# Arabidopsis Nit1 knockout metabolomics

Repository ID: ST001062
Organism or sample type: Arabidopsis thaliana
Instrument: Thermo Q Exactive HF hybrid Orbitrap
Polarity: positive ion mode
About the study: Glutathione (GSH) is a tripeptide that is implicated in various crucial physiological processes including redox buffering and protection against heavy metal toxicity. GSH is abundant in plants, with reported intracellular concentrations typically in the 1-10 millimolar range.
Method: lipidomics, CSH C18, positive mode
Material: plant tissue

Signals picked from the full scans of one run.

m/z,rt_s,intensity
706.5384,286,2.8e6
578.5231,286,2.4e6
185.3834,286,1.6e6
600.5074,286,1.4e6
860.6029,286,1.1e6
907.5596,286,5.8e5
641.5146,287,3.0e6
837.5495,287,2.1e6
461.3630,287,2.1e6
236.1678,287,1.9e6
989.6178,287,1.9e6
704.5192,287,1.8e6
579.5263,287,5.0e5
762.5047,287,4.9e6
903.5640,287,3.2e6
923.5154,287,2.2e6
760.5941,287,1.9e6
799.5338,287,1.3e6
478.3896,287,1.1e6
932.6327,287,1.0e6
156.1133,287,9.0e5
589.5197,287,6.3e5
841.5232,287,6.2e5
937.5871,287,5.9e5
848.6244,287,5.6e5
712.4926,287,5.1e5
324.2172,288,2.7e6
909.5386,288,1.8e6
350.2546,288,7.1e5
258.0978,288,5.6e5
187.0577,288,4.9e5
214.0803,288,7.5e5
887.5699,288,6.5e5
787.5336,289,4.4e6
773.5185,289,1.5e6
436.3425,289,8.4e5
824.5800,289,6.6e5
797.5192,289,5.9e5
603.4997,289,5.9e5
892.6070,289,4.7e5
603.5356,289,1.3e6
366.2643,289,1.2e6
880.5926,289,1.1e6
395.3676,289,1.1e6
695.4633,289,7.5e5
242.1209,289,5.9e5
673.4820,289,5.5e5
863.5655,289,4.7e5
700.5734,290,4.3e6
722.5555,290,2.1e6
864.5883,290,1.9e6
301.1410,290,1.4e6
724.4898,290,1.2e6
209.0810,290,5.4e5
883.5381,290,1.5e6
183.1353,290,1.1e6
749.5181,290,1.0e6
183.1405,290,7.0e5
183.3861,290,5.2e5
214.0994,291,9.0e5
443.4099,291,7.1e5
214.0741,291,4.8e5
745.5002,292,4.4e6
792.5556,292,1.5e6
908.6315,292,1.4e6
465.3922,292,8.2e5
913.5870,292,8.1e5
192.6390,292,6.5e5
944.6463,292,4.8e5
766.5383,292,4.0e6
199.1887,293,1.8e6
214.1016,293,1.1e6
217.0888,293,9.6e5
236.0741,293,8.5e5
159.0305,293,7.4e5
613.2664,293,2.6e6
951.6015,293,4.2e6
891.5638,293,3.0e6
425.8017,293,2.2e6
604.4950,293,2.0e6
300.1448,293,1.0e6
869.5433,293,8.2e5
209.0810,293,5.6e5
416.3651,293,5.4e5
188.0550,293,5.0e5
838.5962,293,4.6e5
885.5485,294,1.6e6
870.5464,294,7.8e5
187.0618,294,7.3e5
191.0705,294,4.7e5
863.5652,294,3.6e6
800.6561,294,5.2e5
990.5782,294,4.6e5
786.5733,295,3.6e6
808.5490,295,2.9e6
728.5239,295,2.9e6
747.6080,295,1.7e6
901.5489,295,1.2e6
784.5476,295,1.2e6
816.6506,295,1.1e6
793.5627,295,1.1e6
206.0895,295,8.7e5
392.7784,295,8.6e5
718.5387,295,8.5e5
765.6185,295,7.7e5
429.3730,295,7.7e5
191.6418,295,5.4e5
160.0758,295,5.3e5
717.5269,295,4.8e5
765.5358,295,4.6e5
794.5915,295,4.6e6
141.0005,295,3.7e6
404.7782,295,2.7e6
919.5591,295,1.1e6
144.3771,295,8.1e5
191.6364,295,7.7e5
836.6360,295,6.4e5
200.0739,295,6.2e5
808.5936,295,4.3e6
572.5252,295,9.4e5
813.5493,295,6.3e5
144.3806,295,4.9e5
744.5635,296,4.9e6
903.5635,296,1.4e6
863.5114,296,8.9e5
972.6630,296,7.0e5
775.5336,296,5.0e5
752.5451,296,1.6e6
563.5035,296,1.3e6
770.0614,297,8.4e5
124.9999,297,9.4e5
184.0735,298,4.4e6
758.1743,298,2.0e6
764.3236,298,1.5e6
734.7131,298,1.4e6
593.5143,299,2.7e6
311.2584,299,2.4e6
233.6576,299,1.6e6
233.9087,299,6.6e5
691.5109,300,3.2e6
263.2371,300,1.1e6
339.2897,300,2.3e6
574.4915,300,1.5e6
939.6017,301,4.8e6
888.4994,301,1.3e6
215.0882,301,6.3e5
887.4957,301,1.4e6
573.4879,302,3.6e6
718.5835,302,2.6e6
309.2427,302,1.7e6
923.5174,302,1.4e6
536.1663,302,7.3e5
814.5597,302,6.5e5
808.5453,302,4.6e6
192.6412,302,1.3e6
192.8922,302,7.1e5
196.3935,302,4.9e6
196.3994,302,3.3e6
784.1891,302,1.1e6
404.7784,302,1.1e6
192.6465,302,8.0e5
796.0771,302,7.0e5
785.7204,302,6.5e5
335.2583,303,3.1e6
753.5521,303,9.9e5
383.3675,303,8.7e5
960.6622,303,5.0e6
692.5146,303,8.6e5
721.5590,303,8.5e5
720.5552,303,1.0e6
160.0229,303,6.5e5
825.7480,303,6.0e5
599.5038,304,2.4e6
199.1447,304,1.3e6
795.5775,304,7.5e5
840.6127,304,5.3e5
909.5387,304,2.3e6
754.5392,304,1.5e6
444.4202,304,5.9e5
792.5757,305,2.4e6
603.5349,305,2.0e6
214.1020,305,9.3e5
615.2456,305,8.2e5
199.1506,305,7.6e5
199.3957,305,6.0e5
247.1669,305,5.1e5
925.5329,305,4.0e6
324.2172,305,2.5e6
824.6258,305,2.3e6
903.5644,305,1.4e6
301.1411,305,1.1e6
905.5066,305,1.1e6
800.6080,305,6.4e5
907.5172,305,6.0e5
760.2013,305,5.9e5
908.5231,305,5.8e5
236.1677,306,1.5e6
965.6181,306,1.1e6
187.0617,306,7.6e5
436.3425,306,6.3e5
779.5668,306,4.8e5
823.6049,306,8.2e5
395.3676,306,6.4e5
258.0978,306,5.4e5
429.3731,306,4.7e5
817.5228,306,1.5e6
509.5046,306,1.2e6
300.1448,306,8.7e5
898.6546,306,7.7e5
209.0810,306,5.0e5
478.3896,306,4.9e5
757.5574,306,4.8e5
738.5051,307,4.0e6
872.6385,307,2.3e6
924.2703,307,1.2e6
586.4388,307,8.5e5
159.0112,307,7.3e5
202.6468,307,6.8e5
804.6319,308,5.1e5
700.2341,308,4.8e5
179.3781,308,3.5e6
179.3832,308,2.2e6
717.4519,308,2.1e6
179.6288,308,8.2e5
716.1863,308,6.1e5
732.5534,309,3.2e6
554.5150,309,2.0e6
986.6781,309,9.0e5
414.3035,309,5.9e5
184.0735,309,1.2e6
304.2152,309,6.4e5
196.1487,310,4.3e6
923.5178,310,3.3e6
196.3936,310,3.3e6
196.3995,310,2.0e6
895.5227,310,1.1e6
784.1935,310,7.1e5
784.9963,310,4.7e5
922.6422,310,7.2e5
335.2585,311,7.4e5
806.5675,311,3.6e6
619.5303,311,3.2e6
601.5194,311,9.6e5
462.3949,311,7.1e5
896.5251,311,6.0e5
413.8018,311,4.6e5
840.5870,312,3.2e6
341.3054,312,9.4e5
774.5919,312,5.4e5
556.5305,312,3.8e6
827.5645,312,2.8e6
764.5214,312,2.2e6
756.5541,312,1.5e6
801.5493,312,9.7e5
185.6313,312,9.7e5
643.5302,312,9.4e5
894.6214,312,7.2e5
185.6364,312,6.8e5
765.6179,312,6.7e5
478.3899,312,6.2e5
258.0979,312,5.6e5
903.5644,312,5.6e5
800.6551,312,5.0e5
191.0705,312,4.6e5
185.8823,312,4.6e5
580.4940,312,9.3e5
432.3891,312,7.5e5
987.6830,312,5.5e5
214.0994,313,8.7e5
159.0305,313,6.9e5
216.0950,313,9.5e5
214.1056,313,5.1e5
907.6071,314,1.2e6
885.5541,315,4.8e6
836.6370,315,1.2e6
480.5507,315,1.1e6
475.3787,315,8.5e5
492.4052,315,5.8e5
909.6317,315,5.6e5
678.5676,315,5.4e5
907.6594,315,5.2e5
214.1018,315,1.3e6
214.0803,316,1.4e6
994.6286,316,1.1e6
906.5159,317,4.2e6
226.8766,317,2.3e6
227.1271,317,1.6e6
226.8838,317,1.3e6
826.5957,317,1.1e6
227.1343,317,9.9e5
965.6150,317,5.4e5
953.6175,317,4.2e6
771.5162,317,3.7e6
749.5340,317,2.6e6
948.6622,317,2.3e6
921.5050,317,6.7e5
193.1429,317,6.2e5
209.0811,317,6.0e5
304.2102,317,5.2e5
193.1485,317,4.5e5
484.4519,318,1.0e6
794.5668,318,1.0e6
690.5082,318,1.5e6
814.5591,318,1.2e6
575.5046,318,8.3e5
695.4649,318,7.1e5
903.5647,318,6.0e5
704.5235,318,3.6e6
812.6176,318,2.8e6
580.4944,318,2.7e6
953.5307,318,2.3e6
746.5756,318,1.7e6
759.5744,318,1.5e6
156.1133,318,1.0e6
714.5071,318,8.6e5
681.6017,318,8.3e5
800.6557,318,7.8e5
585.4508,318,7.4e5
792.5626,318,6.4e5
888.5041,318,5.8e5
740.5228,318,5.7e5
673.4816,318,5.1e5
606.5100,319,4.9e6
905.5803,319,3.3e6
887.5672,319,2.0e6
185.6313,319,1.7e6
601.5191,319,1.2e6
185.6367,319,1.1e6
185.8821,319,7.2e5
583.4157,319,5.2e5
551.4261,319,4.7e5
888.6324,319,1.7e6
242.1209,319,6.1e5
758.5701,320,3.3e6
756.5541,320,2.6e6
751.5339,320,1.9e6
680.5994,320,1.4e6
820.5835,320,7.7e5
769.4892,320,6.2e5
866.5886,320,5.8e5
789.5500,320,4.8e6
786.6012,320,3.4e6
611.4651,320,9.0e5
436.3425,320,8.6e5
745.5934,320,7.4e5
605.5505,320,6.8e5
765.6179,320,6.5e5
933.5747,320,5.9e5
664.6044,320,5.5e5
813.5845,320,5.0e5
816.6506,320,4.6e5
214.1020,321,1.2e6
786.5048,321,7.1e5
160.0230,321,5.7e5
812.5807,321,1.3e6
445.3682,321,1.2e6
406.7941,321,1.1e6
484.4519,322,1.2e6
301.1412,323,2.4e6
413.2668,323,6.6e5
214.0742,323,5.7e5
324.2173,323,3.2e6
236.1679,323,1.8e6
567.4204,323,1.2e6
214.0803,323,1.2e6
740.5483,323,9.9e5
551.5044,323,8.0e5
611.5560,324,1.9e6
815.5654,324,1.8e6
187.0577,324,5.1e5
660.5580,324,4.3e6
214.1021,324,1.2e6
629.5665,324,1.1e6
653.4545,324,8.3e5
188.0549,324,4.8e5
810.6091,324,1.4e6
659.5365,324,1.1e6
538.5199,324,5.3e5
522.5979,325,1.2e6
158.1284,325,6.6e5
158.1325,325,4.5e5
788.6260,325,4.3e6
615.4992,325,2.6e6
597.4890,325,7.3e5
190.3936,326,4.0e6
190.3992,326,2.6e6
489.3943,326,2.1e6
184.0735,326,2.0e6
773.5317,326,1.9e6
626.5730,326,8.8e5
772.0781,326,7.3e5
931.5594,326,7.2e5
506.4209,326,6.7e5
335.2586,326,6.3e5
124.9999,326,4.6e5
735.6024,326,8.9e5
814.6426,327,1.3e6
786.8757,327,9.0e5
760.1971,327,5.9e5
490.3978,327,7.4e5
